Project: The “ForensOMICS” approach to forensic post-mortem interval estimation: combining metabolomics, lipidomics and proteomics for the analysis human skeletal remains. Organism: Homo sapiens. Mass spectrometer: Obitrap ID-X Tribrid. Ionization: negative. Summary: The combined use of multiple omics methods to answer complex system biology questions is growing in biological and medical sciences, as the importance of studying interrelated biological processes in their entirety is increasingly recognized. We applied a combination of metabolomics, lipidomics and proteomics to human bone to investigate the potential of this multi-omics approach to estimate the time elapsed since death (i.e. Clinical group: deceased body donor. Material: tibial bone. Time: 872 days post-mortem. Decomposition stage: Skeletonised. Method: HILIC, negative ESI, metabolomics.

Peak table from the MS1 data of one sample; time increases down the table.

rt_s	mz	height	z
153	653.424	5.8e4	1
153	812.557	5.3e4	-
153	907.571	4.5e4	-
153	409.291	4.2e4	-
153	781.544	2.3e5	1
153	651.445	2.1e5	1
153	405.266	2.1e5	1
153	723.502	1.7e5	-
153	387.285	1.6e5	1
153	823.554	1.4e5	-
153	753.512	1.0e5	-
153	613.429	7.7e4	-
153	797.539	7.2e4	-
153	785.538	7.2e4	-
153	895.610	6.4e4	-
153	409.342	5.5e4	-
153	703.478	5.0e4	-
153	717.463	4.7e4	-
153	674.448	4.6e4	-
153	914.586	4.4e4	-
154	611.505	1.7e5	1
154	433.330	1.6e5	-
154	555.348	1.3e5	-
154	559.471	1.1e5	-
154	530.368	1.1e5	1
154	597.398	8.4e4	-
154	725.591	8.3e4	1
154	719.473	7.6e4	-
154	771.615	6.3e4	-
154	457.315	6.0e4	-
154	624.391	5.6e4	-
154	903.580	5.5e4	-
154	574.357	5.2e4	-
154	787.552	5.1e4	-
154	451.341	5.0e4	-
155	684.474	2.1e5	-
155	464.282	6.3e4	-
155	579.349	5.3e4	-
155	552.347	4.5e4	-
155	379.156	1.5e5	1
